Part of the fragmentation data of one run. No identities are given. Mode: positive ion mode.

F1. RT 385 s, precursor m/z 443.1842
strong (>30%): 203.071 199.111
medium (5-30%): 229.086 200.112 187.036 184.085 175.041 171.081 158.071 157.063

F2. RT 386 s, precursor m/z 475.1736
strong (>30%): 245.081 203.069 175.039
medium (5-30%): 371.107 251.068 232.103 231.101 229.086 204.075 187.041

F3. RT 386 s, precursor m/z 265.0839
strong (>30%): 249.130 223.160 213.980 206.054 200.066 194.911 132.984 131.050 121.101 105.067

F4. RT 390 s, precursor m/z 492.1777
strong (>30%): 492.180 265.083
medium (5-30%): 281.075 267.096 264.098 252.072 251.066 229.085 213.057 175.042

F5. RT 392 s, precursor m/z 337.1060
strong (>30%): 337.103
medium (5-30%): 324.118 318.037 300.089 208.133 195.038 189.096 170.129 169.121 121.025

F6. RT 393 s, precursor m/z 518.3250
strong (>30%): 518.328 184.073
medium (5-30%): 281.086 272.092 124.998
weak (<5%): 515.674 483.184 405.119 280.128 207.144

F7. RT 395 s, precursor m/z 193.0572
strong (>30%): 170.038 161.037
medium (5-30%): 193.057 188.968 187.848 184.049 179.044 172.026 171.080 167.096

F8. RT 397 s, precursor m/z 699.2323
strong (>30%): 376.116 346.102 324.123
medium (5-30%): 416.099 398.091 377.125 365.141 361.231 347.109 259.168

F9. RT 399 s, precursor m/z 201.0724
strong (>30%): 201.074 187.062 178.057
medium (5-30%): 192.067 177.089 169.051 160.050 153.975 142.074 136.998

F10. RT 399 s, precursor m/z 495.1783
strong (>30%): 267.098 251.069
medium (5-30%): 493.164 285.109 274.085 269.080 268.101 265.081 252.071 184.072

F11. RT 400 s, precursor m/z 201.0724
strong (>30%): 187.061 178.058
medium (5-30%): 201.071 192.069 182.862 178.031 176.978 169.051 160.109 149.035

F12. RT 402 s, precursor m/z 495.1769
strong (>30%): 493.162 267.098
medium (5-30%): 285.111 269.079 268.099 265.080 251.068
weak (<5%): 266.090

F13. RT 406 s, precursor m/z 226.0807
strong (>30%): 213.055 212.070 187.040 175.038 159.043
medium (5-30%): 203.061 194.056 186.068 147.042 131.049

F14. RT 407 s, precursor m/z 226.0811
strong (>30%): 224.078 203.064 175.037
medium (5-30%): 214.063 213.050 212.069 189.054 187.040 159.044 147.043

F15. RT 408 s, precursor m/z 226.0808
strong (>30%): 212.069 175.037 159.044
medium (5-30%): 211.071 203.059 189.051 187.042 173.096 147.043 131.046

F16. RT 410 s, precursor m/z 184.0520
strong (>30%): 182.044 179.047 170.073 170.039 161.036 159.974 97.969
medium (5-30%): 180.100 169.089 138.021

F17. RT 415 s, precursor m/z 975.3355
strong (>30%): 488.169 272.055
medium (5-30%): 490.178 489.173 273.059 244.059
weak (<5%): 470.163

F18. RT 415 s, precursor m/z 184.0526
strong (>30%): 179.045 170.039 161.035
medium (5-30%): 168.034 161.138 155.081 144.001 133.040 114.955 84.958

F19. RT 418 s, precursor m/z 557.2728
strong (>30%): 557.274 555.208 455.204 353.174 274.074 272.055 161.062 143.084
medium (5-30%): 335.160 319.169

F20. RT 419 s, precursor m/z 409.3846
strong (>30%): 409.388 222.087 203.178
medium (5-30%): 369.099 353.329 350.880 268.127 205.195 123.119 105.036

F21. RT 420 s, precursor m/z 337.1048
strong (>30%): 337.104
medium (5-30%): 335.115 323.074 298.980 289.151 252.117 229.088 211.968 177.051 145.017

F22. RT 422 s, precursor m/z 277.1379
strong (>30%): 277.138
medium (5-30%): 275.082 273.051 266.072 264.075 149.012 131.002
weak (<5%): 234.951 167.026 156.035

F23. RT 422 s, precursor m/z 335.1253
strong (>30%): 335.128
medium (5-30%): 189.056 159.041 103.078
weak (<5%): 315.090 309.069 292.894 271.058 265.938 119.087

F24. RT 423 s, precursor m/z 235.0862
strong (>30%): 235.088 203.065 184.037 175.034
medium (5-30%): 226.071 224.080 217.079 213.895 212.069 193.042

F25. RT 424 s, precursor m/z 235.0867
strong (>30%): 235.086 203.066 184.040 175.033
medium (5-30%): 227.082 224.087 212.271 194.056 186.031 161.038

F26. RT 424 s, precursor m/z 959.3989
strong (>30%): 647.263 335.126
medium (5-30%): 649.266 648.264 354.141 353.138 336.130
weak (<5%): 493.171

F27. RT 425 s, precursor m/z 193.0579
strong (>30%): 193.055 179.050 170.040 161.036
medium (5-30%): 184.056 175.034 174.974 138.034 136.930 135.043

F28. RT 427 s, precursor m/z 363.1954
strong (>30%): 363.197 243.170 143.012
medium (5-30%): 338.912 320.903 203.182 184.038 163.147 144.015 133.100

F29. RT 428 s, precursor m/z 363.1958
strong (>30%): 243.172 143.012
medium (5-30%): 273.058 261.178 214.096 163.147 148.126 107.084 95.083 81.069

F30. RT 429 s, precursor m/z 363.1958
strong (>30%): 243.168 143.014
medium (5-30%): 363.197 333.408 321.864 318.003 317.131 261.185 229.081 229.052

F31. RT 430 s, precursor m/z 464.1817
strong (>30%): 464.182 265.083
medium (5-30%): 266.084 222.089
weak (<5%): 223.092 222.060

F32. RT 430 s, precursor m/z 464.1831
strong (>30%): 464.183 265.082
medium (5-30%): 266.084 222.091

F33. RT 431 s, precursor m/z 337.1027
strong (>30%): 337.107
medium (5-30%): 321.059 315.179 301.089 294.918 282.075 276.904 274.114 177.051 105.067

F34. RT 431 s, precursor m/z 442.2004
strong (>30%): 200.105
medium (5-30%): 320.093 229.084 201.111 182.097 158.062
weak (<5%): 329.884 147.090

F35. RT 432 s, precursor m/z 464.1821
strong (>30%): 464.183 265.084
medium (5-30%): 417.173 306.107 229.086 229.047 222.086 215.031 201.052 175.114

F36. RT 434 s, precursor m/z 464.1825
strong (>30%): 464.183 265.080
medium (5-30%): 409.140 404.138 306.109 287.077 266.092 223.090 222.093 166.084

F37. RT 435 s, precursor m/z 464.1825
strong (>30%): 464.180
medium (5-30%): 417.041 412.180 373.131 355.127 303.054 265.085 223.093 222.090 183.010

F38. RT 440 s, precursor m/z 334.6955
strong (>30%): 323.187 314.182 195.052 177.042 147.116
medium (5-30%): 332.189 323.688 314.683 263.150 243.133

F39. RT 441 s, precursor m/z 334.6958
strong (>30%): 323.185 314.184 195.053 177.042 147.115
medium (5-30%): 323.690 314.684 219.050 159.032 157.100

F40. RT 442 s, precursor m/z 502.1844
strong (>30%): 502.185 286.069 258.076
medium (5-30%): 288.082 287.074 259.078 215.059
weak (<5%): 382.278 381.282 286.028

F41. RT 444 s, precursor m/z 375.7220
strong (>30%): 332.193 323.186 314.180 281.158
medium (5-30%): 323.691 290.168 263.148 195.054 177.042 147.115

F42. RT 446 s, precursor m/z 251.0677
strong (>30%): 251.070 190.966 181.041 172.954 163.031 154.939
medium (5-30%): 204.059 136.923 127.007 114.143

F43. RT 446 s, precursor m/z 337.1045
strong (>30%): 337.104 335.257
medium (5-30%): 323.688 266.130 263.146 195.053 177.041 173.135 166.919 151.143

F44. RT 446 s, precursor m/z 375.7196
strong (>30%): 323.695 323.183 314.178 281.153 183.118 177.042 147.118
medium (5-30%): 351.264 332.199 228.130

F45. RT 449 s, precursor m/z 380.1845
strong (>30%): 380.186 256.133
medium (5-30%): 257.137 226.086 224.106

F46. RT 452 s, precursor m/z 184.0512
strong (>30%): 170.042 161.040 159.967 155.087 143.997 140.996 136.919 134.021 133.970 130.077

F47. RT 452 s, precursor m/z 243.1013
strong (>30%): 243.103 189.054
medium (5-30%): 221.890 217.097 213.049 203.087 201.051 163.031 145.065 131.049

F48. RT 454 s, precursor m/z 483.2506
strong (>30%): 483.252
medium (5-30%): 446.867 335.263 313.277 272.050 270.082 252.070 251.068 155.009 148.997

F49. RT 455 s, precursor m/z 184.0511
strong (>30%): 179.049 172.810 170.041 161.040 155.054 152.033 131.972 117.976
medium (5-30%): 133.043 113.969

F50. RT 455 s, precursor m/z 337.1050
strong (>30%): 337.104
medium (5-30%): 335.264 315.185 310.068 290.072 264.146
weak (<5%): 324.179 319.179 238.077 192.961

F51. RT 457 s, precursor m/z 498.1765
strong (>30%): 498.176
medium (5-30%): 496.236 495.235 478.234 452.128 380.115 268.170 257.011 250.158 235.133

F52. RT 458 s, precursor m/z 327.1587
strong (>30%): 327.161 271.097
medium (5-30%): 297.108 285.107 284.087 253.089 239.072 236.988 211.072 203.035

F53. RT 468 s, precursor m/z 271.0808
strong (>30%): 271.080
medium (5-30%): 266.874 262.079 247.744 211.071 194.056 186.048 170.072 167.084 155.086

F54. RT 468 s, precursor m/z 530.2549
strong (>30%): 486.203 485.197 189.055
medium (5-30%): 530.254 363.084 283.133 255.099 229.088 203.070 131.050

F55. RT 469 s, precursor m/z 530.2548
strong (>30%): 486.202 485.196 189.054
medium (5-30%): 530.252 377.099 283.133 255.102 229.085 203.070 190.058

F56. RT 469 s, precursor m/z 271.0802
strong (>30%): 271.080 262.079
medium (5-30%): 263.088 258.074 229.100 210.059 209.056 205.082 191.040 105.040

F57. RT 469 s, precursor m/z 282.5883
strong (>30%): 280.086 271.081
medium (5-30%): 272.076 262.076 168.045
weak (<5%): 281.082 273.082 252.056 209.064

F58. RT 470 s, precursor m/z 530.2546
strong (>30%): 486.198 485.194 189.054
medium (5-30%): 530.254 284.139 283.132 255.100 229.085 203.070 131.048

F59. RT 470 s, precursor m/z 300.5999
strong (>30%): 289.087 280.086 271.082
medium (5-30%): 287.075 280.285 262.077 243.100 210.068 177.050 151.026

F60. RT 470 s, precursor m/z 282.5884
strong (>30%): 280.083 271.078
medium (5-30%): 281.079 262.082 249.146 225.088 221.949 194.080 189.056 165.077

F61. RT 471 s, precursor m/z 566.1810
strong (>30%): 566.182
medium (5-30%): 564.166 536.160 480.104 338.101 337.107 323.079 308.057 288.098
weak (<5%): 443.661

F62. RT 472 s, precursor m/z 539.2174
strong (>30%): 539.216 272.054 244.060
medium (5-30%): 522.216 521.204 274.069 273.059 250.160 234.127
weak (<5%): 536.375

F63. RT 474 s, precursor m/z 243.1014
strong (>30%): 243.103 189.056 173.062 131.048
medium (5-30%): 213.060 190.052 187.046 175.042 159.042 136.928

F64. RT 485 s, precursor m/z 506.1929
strong (>30%): 506.193 265.082
medium (5-30%): 379.218 266.152 266.094 264.098 235.087 196.113 163.149
weak (<5%): 255.095

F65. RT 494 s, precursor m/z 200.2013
strong (>30%): 200.202 176.984
medium (5-30%): 198.055 192.920 177.044 176.006 172.080 141.018 140.964 84.079

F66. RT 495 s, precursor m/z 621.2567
strong (>30%): 621.258 340.119 338.100 321.144
medium (5-30%): 577.198 420.141 322.149 310.102 284.056 252.139

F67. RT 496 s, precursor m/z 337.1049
strong (>30%): 337.104
medium (5-30%): 335.105 333.128 297.173 291.066 284.105 234.148 172.092 95.085 93.906

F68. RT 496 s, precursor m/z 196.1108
strong (>30%): 196.109 193.058 179.044 170.041 161.034 152.036 149.011
medium (5-30%): 184.046 180.023 171.043

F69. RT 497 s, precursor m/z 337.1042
strong (>30%): 337.101
medium (5-30%): 326.100 324.103 315.101 290.898 216.112 195.050 147.119 133.103 107.082

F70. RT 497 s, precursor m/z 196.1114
strong (>30%): 196.110 193.059 179.045 170.041 161.038 152.031
medium (5-30%): 192.985 174.973 157.063 155.078

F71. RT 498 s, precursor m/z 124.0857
strong (>30%): 124.086
medium (5-30%): 84.954

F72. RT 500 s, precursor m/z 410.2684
strong (>30%): 410.268 180.064
medium (5-30%): 164.070 121.028
weak (<5%): 342.210 248.127 220.173 181.067 107.049 86.023

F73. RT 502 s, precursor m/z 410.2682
strong (>30%): 410.268 180.064
medium (5-30%): 255.109 248.126 181.066 164.070 121.024
weak (<5%): 370.885 349.151 304.139

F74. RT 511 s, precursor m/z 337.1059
strong (>30%): 337.107 324.109
medium (5-30%): 314.762 314.688 308.902 294.923 236.052 229.117 219.138 141.025

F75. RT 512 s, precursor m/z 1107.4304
strong (>30%): 555.221 554.219
medium (5-30%): 556.224 338.103
weak (<5%): 339.105 310.109

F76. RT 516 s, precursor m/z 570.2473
strong (>30%): 354.133 345.244 339.112 338.101 326.132 296.055
medium (5-30%): 340.123 310.108 254.114 125.058

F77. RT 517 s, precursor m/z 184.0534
strong (>30%): 179.048 170.040 161.967 161.038 143.996
medium (5-30%): 184.052 182.050 162.995 134.028 83.089

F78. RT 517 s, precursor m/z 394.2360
strong (>30%): 394.237 232.093 187.075
medium (5-30%): 347.194 331.051 216.100 188.075 166.048 121.028 119.087

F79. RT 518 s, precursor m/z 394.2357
strong (>30%): 394.237 232.095 187.072
medium (5-30%): 188.077 166.047 165.153 163.146 161.128 161.097 121.026

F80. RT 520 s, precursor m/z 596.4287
strong (>30%): 596.427
medium (5-30%): 538.396 537.392 493.328 319.247
weak (<5%): 417.312 363.266 335.271 175.148 83.050

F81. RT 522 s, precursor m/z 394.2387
strong (>30%): 394.239 232.097 187.075 121.026
medium (5-30%): 313.046 234.102 216.105 161.106 139.062 138.056

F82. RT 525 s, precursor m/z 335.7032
strong (>30%): 327.126 301.042 219.119 213.170 159.115 145.100 125.093 123.115 109.094 81.072

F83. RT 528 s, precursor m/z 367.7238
strong (>30%): 324.194 315.689 315.188 306.689 306.185 264.153 255.147 237.129 195.053 177.044

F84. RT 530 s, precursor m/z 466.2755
strong (>30%): 466.276 339.291 250.157
medium (5-30%): 447.292 410.272 340.294 316.202 235.132 183.039 109.099

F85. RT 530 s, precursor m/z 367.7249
strong (>30%): 315.191 306.684 306.187 264.156 177.044
medium (5-30%): 324.193 315.691 273.155 237.132 195.055

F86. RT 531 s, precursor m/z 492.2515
strong (>30%): 250.158
medium (5-30%): 252.173 251.161 235.137 234.128 220.113

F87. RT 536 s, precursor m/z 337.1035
strong (>30%): 337.104
medium (5-30%): 311.137 306.953 303.062 227.037 187.015 186.991 163.155 111.116 95.087

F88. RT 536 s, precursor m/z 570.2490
strong (>30%): 570.248
medium (5-30%): 354.135 326.139 286.071
weak (<5%): 355.140 327.147 298.070 283.080 256.058 242.044

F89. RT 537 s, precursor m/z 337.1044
strong (>30%): 337.100
medium (5-30%): 335.152 331.019 307.101 303.110 261.157 230.087 203.188 97.099 86.972

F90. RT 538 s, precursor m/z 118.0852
strong (>30%): 118.085
medium (5-30%): 88.002

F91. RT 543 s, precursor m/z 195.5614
strong (>30%): 193.054 179.046 170.041 161.037
medium (5-30%): 193.096 184.051 182.058 168.048 152.030 134.021

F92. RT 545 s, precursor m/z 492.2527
strong (>30%): 250.158
medium (5-30%): 252.170 251.162 235.136 234.128 181.091
weak (<5%): 220.111

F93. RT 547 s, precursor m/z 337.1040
strong (>30%): 337.106
medium (5-30%): 335.222 335.173 305.688 303.111 298.915 294.896 201.056 158.998 116.005

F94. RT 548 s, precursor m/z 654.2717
strong (>30%): 654.267 310.106
medium (5-30%): 571.227 570.201 554.206 338.099 325.096 296.094 283.044 280.069

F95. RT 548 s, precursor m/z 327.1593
strong (>30%): 327.162 297.111
medium (5-30%): 324.692 291.057 285.114 272.094 271.101 259.096 243.030 242.167

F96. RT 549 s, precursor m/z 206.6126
strong (>30%): 204.108 195.102
medium (5-30%): 191.073 186.097 172.101 161.130 141.093 136.086 107.090 82.981

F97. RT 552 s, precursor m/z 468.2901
strong (>30%): 468.291 412.230 252.174 196.111 183.044
medium (5-30%): 413.221 197.114 182.094 181.089 168.087

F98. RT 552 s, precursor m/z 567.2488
strong (>30%): 567.248 521.207 272.055 250.159 244.058
medium (5-30%): 522.215 274.072 273.060 245.065 234.126

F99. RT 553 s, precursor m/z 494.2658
strong (>30%): 252.175 250.158
medium (5-30%): 253.179 251.161 236.138 235.135 234.126 220.113 196.108 181.087

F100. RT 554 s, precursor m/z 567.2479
strong (>30%): 567.245 521.208 272.056 250.159 244.061
medium (5-30%): 522.211 274.071 273.059 251.160 245.060

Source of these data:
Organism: Citrus sinensis
Instrument: maXis 4G
Preparation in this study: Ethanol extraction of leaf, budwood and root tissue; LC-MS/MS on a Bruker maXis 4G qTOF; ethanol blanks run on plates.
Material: Roots
Genotype: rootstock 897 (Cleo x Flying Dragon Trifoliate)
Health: Non-Survivor
Extract: ethanol
Disease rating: 3
Setting: orchard grove
Strain: Ruby Red scion
Project: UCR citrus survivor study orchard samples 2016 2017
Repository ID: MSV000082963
